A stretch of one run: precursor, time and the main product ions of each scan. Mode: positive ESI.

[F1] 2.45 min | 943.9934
395.468 32
452.873 23
464.745 16
498.985 31
540.749 31
578.706 21
589.346 27
617.689 29
630.732 20
650.666 28
655.875 24
682.784 15
696.604 20
700.650 13
705.706 19
728.657 18
795.958 16
818.982 16
901.992 27
903.601 22
912.176 16
943.994 100

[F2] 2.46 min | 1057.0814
51.018 17
135.000 31
136.074 56
285.152 20
489.467 26
619.282 22
619.813 20
677.987 14
760.629 16
766.960 16
772.449 22
798.262 14
858.183 19
863.106 14
939.537 18
943.990 100
944.999 16
945.979 25
949.766 12
999.993 13
1039.903 11
1039.986 16

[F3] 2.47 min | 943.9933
158.970 15
315.174 9
328.001 7
332.708 9
355.867 10
386.471 21
442.475 14
480.486 15
498.975 22
551.788 12
632.843 9
657.957 9
689.959 11
699.586 11
715.798 19
728.635 11
793.987 10
843.772 6
864.445 14
901.191 14
928.400 3
943.992 100

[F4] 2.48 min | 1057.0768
114.101 19
134.967 18
136.075 51
138.053 12
138.074 20
140.067 17
620.734 12
629.098 12
686.518 10
688.940 12
717.876 16
760.365 16
785.971 12
801.904 14
905.354 20
943.987 100
944.118 19
944.992 16
945.072 12
946.036 12
980.962 9
1039.915 14

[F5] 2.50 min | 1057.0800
79.058 19
136.073 66
139.079 19
154.085 15
329.264 11
531.183 17
565.434 16
655.911 15
674.907 14
777.280 16
782.014 12
817.945 10
824.350 11
876.713 14
943.837 16
943.990 100
944.216 16
944.938 14
945.010 19
945.819 11
946.015 16
1029.582 13

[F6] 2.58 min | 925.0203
247.935 4
337.953 3
402.948 3
411.996 3
433.957 3
453.947 5
454.000 3
454.929 3
563.992 3
565.966 8
566.945 4
657.982 4
677.983 12
678.978 3
790.006 15
790.987 5
792.003 4
890.890 3
921.902 3
922.007 100
922.135 3
923.009 40

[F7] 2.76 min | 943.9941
85.908 13
107.969 20
312.069 12
328.109 20
406.913 17
451.488 22
469.934 13
487.817 13
510.908 13
564.833 14
579.822 14
612.220 17
632.142 14
666.813 19
671.375 22
677.956 12
719.920 15
768.978 17
790.078 13
929.383 16
942.010 17
943.994 100

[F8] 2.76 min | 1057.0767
136.073 100
137.072 18
248.808 13
400.415 9
453.953 11
462.812 24
496.835 15
528.485 19
543.441 17
605.722 9
678.334 17
735.652 11
771.995 12
812.489 19
847.453 10
917.100 19
943.998 90
944.198 15
945.001 50
945.975 10
946.015 12
1030.917 21

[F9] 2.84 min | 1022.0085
128.993 27
353.768 18
583.985 35
594.717 18
625.793 33
637.202 19
658.677 13
687.839 17
697.156 27
725.089 39
725.679 27
739.924 22
783.965 27
789.967 13
793.047 12
809.775 15
921.156 18
943.999 100
945.012 20
946.016 19
948.442 14
969.781 12

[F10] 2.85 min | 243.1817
68.003 9
76.921 15
85.015 4
93.071 10
95.070 9
95.090 11
102.091 100
103.097 10
121.108 10
123.115 27
124.120 14
126.053 8
128.104 11
184.160 9
194.934 9
202.115 12

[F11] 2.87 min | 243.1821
93.983 9
95.088 19
96.084 6
101.026 7
102.092 100
103.092 16
104.960 8
105.070 10
108.957 7
121.104 14
122.114 8
123.066 8
123.117 54
124.117 6
128.106 8
129.113 8
138.929 7
182.915 7
184.171 8
206.974 7

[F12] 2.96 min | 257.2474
62.066 28
96.091 33
99.043 36
102.093 100
103.087 33
115.064 32
115.100 25
123.119 48
129.113 26
135.081 32
143.087 32
145.052 83
146.059 32
148.060 23
166.080 34
167.978 35
171.106 25
184.168 26
202.108 45
203.119 32
228.125 37
239.070 23

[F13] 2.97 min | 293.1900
59.899 10
79.074 15
99.047 11
100.105 12
101.024 11
102.091 47
114.116 11
123.117 43
124.126 11
128.103 14
129.059 14
131.946 13
145.047 70
168.004 11
169.099 10
184.096 12
193.136 23
199.006 12
202.106 100
202.164 11
203.108 12
228.128 10

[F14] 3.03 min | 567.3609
123.116 35
145.050 44
147.054 38
180.070 36
181.059 38
202.105 100
206.230 36
223.024 37
285.206 36
300.891 33
312.072 34
336.271 29
339.212 29
355.255 47
360.829 31
365.947 29
383.858 31
393.867 31
424.082 31
485.280 50
523.163 38
567.367 42

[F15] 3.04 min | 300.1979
93.051 23
95.080 21
97.099 29
99.043 53
102.088 36
115.035 21
115.064 24
116.105 42
123.116 50
126.053 58
128.104 22
134.995 21
143.094 59
145.046 38
146.052 21
159.067 68
160.074 20
202.106 100
216.122 76
219.927 21
227.138 34
245.148 48

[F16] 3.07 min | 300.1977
100.046 29
101.022 29
102.089 36
106.087 21
115.044 37
116.078 32
116.113 40
123.118 43
124.121 45
128.104 41
142.979 39
145.051 100
149.130 23
159.068 21
170.083 25
186.148 32
194.906 27
202.106 35
216.123 29
242.138 36
245.161 23
279.045 30

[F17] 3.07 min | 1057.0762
136.072 100
306.131 39
452.720 38
497.341 22
619.005 19
703.440 28
778.684 20
829.702 18
835.623 19
842.779 22
850.829 22
851.050 19
872.052 20
876.625 31
883.066 29
888.913 19
922.962 19
943.992 95
944.883 21
945.018 53
1012.069 25
1023.779 34

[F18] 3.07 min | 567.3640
73.913 21
85.028 24
118.053 24
123.109 26
128.106 24
145.048 23
146.052 24
156.949 24
162.993 28
166.154 21
167.035 28
201.968 32
202.107 100
228.135 31
265.084 25
284.179 36
312.941 24
324.219 36
462.838 21
485.274 37
486.275 26
567.366 52

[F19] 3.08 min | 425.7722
103.095 28
123.116 67
143.088 27
145.051 100
169.104 24
184.132 81
184.168 26
184.990 31
190.096 25
202.104 90
227.143 26
228.119 30
245.154 25
251.904 29
285.183 65
291.996 25
297.693 25
324.218 25
327.212 29
367.266 25
384.736 25
384.768 35

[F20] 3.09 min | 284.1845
93.069 13
99.044 12
101.025 15
102.089 30
110.091 12
123.114 13
124.123 14
126.054 14
135.115 17
142.046 13
143.097 16
145.050 98
146.047 18
156.100 17
202.105 100
203.109 13
206.048 13
219.945 12
227.140 17
229.028 12
245.153 26
270.962 14

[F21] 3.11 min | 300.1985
90.862 13
95.090 33
98.975 13
99.044 29
99.065 13
102.091 66
116.110 13
119.082 15
123.117 40
130.897 11
139.023 14
143.099 20
145.048 100
146.050 31
159.065 37
162.084 12
172.047 13
184.168 13
202.106 79
204.107 12
242.138 13
254.908 15

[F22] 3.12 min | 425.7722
102.087 27
123.115 68
127.047 23
145.050 32
171.038 29
184.134 75
185.104 24
188.986 27
190.988 36
202.107 100
203.105 46
210.015 33
238.061 26
245.141 27
252.157 38
266.167 26
266.947 26
284.178 26
285.182 41
286.195 27
298.182 24
324.222 44

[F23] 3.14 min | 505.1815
153.130 25
184.942 23
202.135 8
244.193 33
264.084 100
265.082 21
266.128 31
310.068 26
341.239 28
341.272 13
342.239 28
351.902 20
397.834 33
401.096 27
429.876 21
431.404 14

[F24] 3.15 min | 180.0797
109.059 25
126.942 25
128.982 12
139.056 9
141.058 15
147.834 19
151.063 16
152.063 18
153.066 18
178.056 22
178.128 23
180.078 100

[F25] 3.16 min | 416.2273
79.958 10
94.915 12
95.078 10
99.043 30
102.088 12
115.036 16
116.039 10
123.117 12
124.117 12
145.051 22
158.953 12
159.063 55
163.085 9
176.102 13
177.096 10
202.106 25
210.861 9
216.122 100
217.128 20
242.139 15
242.985 11
396.209 9

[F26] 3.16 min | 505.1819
111.058 16
145.185 21
147.119 22
161.015 23
173.033 17
198.976 14
215.905 21
264.083 100
265.085 59
265.104 21
265.162 13
265.836 4
269.189 6
284.199 11
338.846 13
341.246 12
342.840 15
356.671 8
361.083 18
429.221 18
446.180 14

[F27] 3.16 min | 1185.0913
68.049 7
107.967 13
124.994 12
138.088 11
165.957 10
184.163 11
248.253 18
258.838 7
264.084 100
265.087 37
266.086 13
266.759 9
267.116 15
282.096 13
614.049 9
741.668 10
864.650 7
933.861 9
952.627 9
955.258 10
1006.057 9
1006.726 9

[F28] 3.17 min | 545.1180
91.058 34
95.006 34
160.137 25
216.951 24
222.943 29
257.230 30
261.023 100
263.011 52
264.077 28
265.081 26
272.941 25
279.019 28
281.023 29
304.021 69
305.037 30
306.024 41
320.020 47
322.043 59
330.660 28
337.071 26
386.961 29
410.833 26

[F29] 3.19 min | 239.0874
91.053 100
103.052 19
107.079 19
118.070 19
119.963 22
121.060 19
122.035 27
128.050 21
130.067 23
133.062 15
145.077 15
164.092 22
170.074 16
172.086 12
195.991 15
198.061 20
200.078 13

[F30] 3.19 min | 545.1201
53.043 30
72.008 25
157.076 27
191.848 32
209.897 25
227.924 28
234.008 31
244.887 28
261.018 77
264.032 37
280.040 29
281.026 25
303.865 33
304.026 100
305.004 28
306.029 47
306.228 31
306.992 26
307.257 25
322.036 25
413.966 28
423.480 27

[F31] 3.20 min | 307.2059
66.968 25
95.089 22
99.044 39
101.020 38
102.090 42
115.039 33
116.105 89
123.117 58
134.106 21
144.064 21
145.051 100
146.121 19
157.106 20
159.068 32
185.017 19
202.110 64
204.107 20
216.123 24
243.168 24
260.155 21
276.143 23
298.205 20

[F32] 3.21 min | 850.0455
128.095 28
185.944 35
217.065 41
285.179 28
343.220 24
436.687 31
446.457 26
451.945 24
514.762 24
525.273 28
543.933 36
576.162 24
597.540 31
598.781 31
616.116 23
648.723 30
656.064 27
675.978 34
676.982 25
731.006 32
807.999 100
808.995 26

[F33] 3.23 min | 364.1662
102.093 18
162.057 17
165.967 18
212.001 17
225.900 18
232.104 18
247.085 16
249.102 26
261.074 21
277.090 45
280.085 32
281.077 15
292.050 17
292.104 28
292.149 16
293.106 16
317.106 29
329.112 20
333.158 25
346.150 16
350.891 16
364.165 100

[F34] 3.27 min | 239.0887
63.957 12
91.054 100
91.081 17
91.120 4
120.112 10
121.048 26
128.049 26
130.028 9
145.070 5
155.059 12
170.947 13
172.090 26
176.966 17
198.063 17
199.097 11
200.072 18
225.081 13

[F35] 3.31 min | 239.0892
91.055 100
91.090 9
103.856 7
104.043 9
109.066 13
116.050 9
118.066 12
121.048 12
122.034 10
128.046 22
134.937 9
146.071 7
155.063 10
171.043 8
172.088 15
182.070 11
197.085 11
198.067 18
199.092 7
213.112 7
225.075 18
230.890 9

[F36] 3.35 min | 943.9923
135.005 24
315.185 28
351.223 14
469.697 24
487.796 29
489.010 22
523.865 17
531.188 21
536.140 14
679.766 22
690.707 22
716.614 17
740.844 16
740.991 13
747.779 16
772.759 30
834.721 20
901.484 20
901.998 16
915.745 23
941.583 14
943.981 100

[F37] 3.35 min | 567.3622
109.993 47
123.116 86
124.126 38
150.966 56
152.955 46
164.994 55
166.164 50
202.104 37
227.141 36
228.146 37
229.113 41
235.938 40
285.180 39
292.864 41
311.205 37
316.147 45
325.264 43
354.866 42
384.807 42
388.921 48
395.468 53
567.359 100

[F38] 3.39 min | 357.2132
93.049 18
99.045 18
102.090 22
115.037 29
123.115 42
140.142 19
143.092 88
144.069 18
145.048 58
156.101 29
159.066 26
169.107 23
202.108 81
203.109 26
205.081 18
207.071 28
208.093 18
216.121 100
218.957 20
223.095 27
227.141 18
238.137 18

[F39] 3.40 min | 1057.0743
129.050 51
136.072 89
137.073 49
140.067 49
287.166 45
392.430 29
464.754 29
506.840 36
547.919 43
562.858 33
604.645 51
627.327 29
639.701 47
643.957 32
673.021 31
740.470 40
867.162 40
943.993 100
944.094 36
945.005 33
948.171 38
1007.440 39

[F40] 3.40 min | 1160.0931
132.111 8
147.985 7
208.095 10
237.175 9
239.086 100
240.091 16
241.070 13
241.096 8
241.925 8
251.263 8
368.243 11
385.838 7
584.173 10
692.869 7
757.656 7
868.711 7
869.825 8
879.721 16
944.785 7
945.005 7
961.530 7
1044.780 8

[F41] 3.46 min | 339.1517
96.080 11
110.091 10
124.021 10
124.111 91
125.116 16
180.080 28
181.073 17
196.195 11
198.038 35
199.041 17
200.064 14
201.035 11
212.055 45
212.976 11
230.096 10
274.176 12
291.183 24
292.181 11
309.145 16
322.153 22
327.097 12
339.150 100

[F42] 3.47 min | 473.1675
90.940 9
98.883 10
114.088 10
123.835 8
126.000 12
136.077 10
155.837 11
179.995 7
216.972 11
247.219 10
248.079 100
248.213 4
249.083 35
250.085 9
251.197 8
252.951 8
290.925 13
340.871 6
344.833 9
359.251 12
376.157 8
376.957 8

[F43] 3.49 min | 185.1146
73.963 16
75.044 22
81.008 4
93.071 16
101.040 19
113.039 36
130.062 21
132.029 13
140.048 100
141.056 24
143.141 10
155.060 25
156.962 16
157.074 18
158.845 13
159.051 19
166.054 16
167.061 42
168.057 19
170.095 23
182.103 24

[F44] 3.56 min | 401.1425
106.040 19
123.959 22
124.110 19
128.108 23
138.127 34
144.063 26
161.080 23
179.069 22
180.078 20
181.040 23
186.099 20
188.095 20
198.039 25
202.093 19
212.051 42
232.080 25
238.063 24
267.051 25
311.082 19
323.235 22
353.167 22
401.145 100

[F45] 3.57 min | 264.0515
98.977 41
116.976 39
120.981 28
123.112 52
131.067 45
134.944 33
138.990 94
144.074 48
144.964 49
173.103 49
174.960 9
193.082 35
194.095 42
207.112 31
208.118 100
214.894 44
218.940 42
226.924 51
234.129 54
248.146 52

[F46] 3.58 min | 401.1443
124.110 12
138.126 37
139.123 19
144.058 21
145.047 12
160.072 15
169.058 12
172.086 20
180.081 75
187.945 12
191.969 12
197.899 13
198.036 89
199.037 43
204.093 13
212.052 98
213.056 13
228.049 18
299.836 12
353.181 36
354.177 17
401.143 100

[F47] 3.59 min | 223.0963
45.063 8
71.055 9
101.906 7
116.050 9
116.108 10
120.949 7
134.984 7
138.032 10
140.049 79
143.959 6
145.883 9
150.973 9
156.974 8
163.128 7
166.056 10
167.059 100
174.000 9
181.083 7
182.893 6
185.071 75
195.062 8
208.084 12

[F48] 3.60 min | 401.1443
89.001 7
124.112 9
138.126 24
144.056 19
146.076 9
179.073 10
180.080 40
181.083 15
186.102 10
198.037 58
199.042 25
202.099 15
204.084 11
212.053 49
213.054 9
236.049 9
238.067 12
353.170 8
353.198 14
354.172 7
384.155 13
401.142 100

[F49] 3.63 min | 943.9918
135.007 45
159.063 42
228.781 38
303.112 40
313.202 33
345.739 29
442.480 37
449.993 40
544.821 30
630.747 33
657.926 31
659.863 42
679.284 29
691.853 32
704.649 28
736.306 50
776.731 49
810.806 35
824.059 34
842.993 29
902.399 29
943.988 100

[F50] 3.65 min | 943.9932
135.002 87
237.046 82
287.183 69
293.044 60
329.015 76
351.992 76
396.835 73
419.052 62
441.020 67
442.061 100
466.790 67
478.900 76
539.265 71
648.866 82
651.210 73
658.938 67
676.237 73
693.074 78
786.307 76
792.722 78
883.977 69
904.062 69

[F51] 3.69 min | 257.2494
74.994 32
101.932 39
132.056 34
154.068 33
159.098 24
166.059 41
169.068 22
171.025 38
171.096 38
173.115 30
181.091 34
185.119 100
192.093 30
198.129 30
198.928 30
199.130 35
212.201 23
216.936 29
218.122 31
226.113 35
236.957 31
252.945 25

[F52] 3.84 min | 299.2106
105.056 22
119.080 26
183.103 22
184.033 23
184.112 42
185.118 65
194.098 21
196.114 43
197.113 20
198.126 37
199.132 36
203.098 22
210.127 20
212.105 22
212.144 39
213.133 20
226.163 58
226.206 28
254.188 31
283.977 20
290.094 27
299.212 100

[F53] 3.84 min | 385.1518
53.075 26
99.043 28
99.100 23
138.131 100
144.060 25
145.069 25
172.081 25
175.068 25
180.079 23
206.914 24
212.011 37
212.051 30
214.044 30
217.807 28
237.061 25
238.058 26
243.848 24
282.152 26
332.207 26
338.073 23
359.209 26
385.151 40

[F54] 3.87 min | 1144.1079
219.093 14
221.113 20
223.092 100
223.841 14
224.094 18
227.807 15
236.985 21
356.976 21
745.803 18
771.646 18
778.617 17
838.127 17
845.600 19
857.816 17
871.904 14
874.363 20
894.160 19
943.986 20
944.155 16
944.977 16
987.588 22
990.599 19

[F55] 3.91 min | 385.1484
64.022 22
83.076 24
101.946 21
113.150 23
138.127 100
145.058 20
151.058 24
154.154 22
158.073 37
160.074 21
162.990 29
184.114 25
189.112 25
194.129 29
204.090 23
212.048 36
219.105 24
232.860 25
236.067 24
237.064 28
322.156 20
385.148 93

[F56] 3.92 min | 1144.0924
135.004 32
223.093 100
225.102 16
233.073 17
250.176 20
259.056 22
326.216 21
329.246 18
350.183 19
358.067 15
395.025 32
546.820 18
702.785 19
882.001 20
907.452 26
919.712 27
929.322 16
943.831 18
943.996 34
946.009 20
948.772 19
1041.810 22

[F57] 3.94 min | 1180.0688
122.010 21
133.975 17
259.054 100
260.057 18
261.863 18
265.163 16
265.188 17
277.063 19
551.031 19
587.014 23
606.393 28
810.868 16
830.872 17
884.663 20
913.199 23
937.763 19
943.988 38
944.998 17
952.559 17
960.974 17
1007.275 20
1023.015 22

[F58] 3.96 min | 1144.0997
102.008 12
141.162 12
187.045 10
222.830 11
223.094 100
223.136 13
224.098 24
225.105 14
355.166 13
537.450 20
659.351 11
740.687 17
763.409 10
790.638 12
821.279 9
852.165 9
886.328 9
943.993 30
945.022 10
954.722 10
976.667 10
1096.987 13

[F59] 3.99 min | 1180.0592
226.948 12
244.196 15
259.058 100
259.120 14
260.056 12
277.064 13
466.850 12
510.845 13
563.708 11
755.735 10
756.797 11
757.717 12
795.082 11
843.738 12
891.615 10
943.874 10
943.985 19
946.150 11
986.975 13
1024.492 11
1051.288 11
1141.995 13

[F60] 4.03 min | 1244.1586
107.108 11
125.125 9
231.050 9
237.058 18
291.088 9
301.198 9
306.374 10
321.309 7
323.156 100
324.158 33
325.159 8
568.856 10
654.662 9
696.309 9
805.768 11
812.755 11
827.570 7
876.317 8
925.599 9
946.241 6
952.195 12
1104.791 8

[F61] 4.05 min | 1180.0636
90.978 10
133.986 7
164.965 11
232.186 8
257.105 8
259.059 100
260.053 15
261.065 8
432.956 13
599.170 7
657.777 8
736.294 9
778.123 9
806.899 8
880.724 9
886.202 9
936.117 17
943.985 37
944.177 10
945.002 19
945.506 8
979.466 8

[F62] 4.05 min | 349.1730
70.942 25
106.064 35
108.080 25
110.092 24
112.112 24
122.095 22
136.113 35
146.957 20
151.141 27
152.043 19
180.079 55
181.078 30
212.051 60
212.085 22
230.993 19
233.888 21
235.965 32
279.095 27
286.158 26
318.888 25
320.137 19
349.176 100

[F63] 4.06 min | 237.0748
78.964 29
116.084 28
117.058 23
122.964 22
124.108 19
125.116 17
130.067 23
136.053 85
142.120 100
143.126 27
147.049 15
149.023 15
152.955 19
159.880 8
168.980 25
179.053 21
196.102 26
196.158 6
199.931 21
210.136 26

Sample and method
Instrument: maXis
Study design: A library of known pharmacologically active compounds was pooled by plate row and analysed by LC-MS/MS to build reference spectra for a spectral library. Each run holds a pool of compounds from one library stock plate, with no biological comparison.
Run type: standard
Extract: methanol
Dose: 10 µM
Dataset: NIH Pharmacologically Active Library
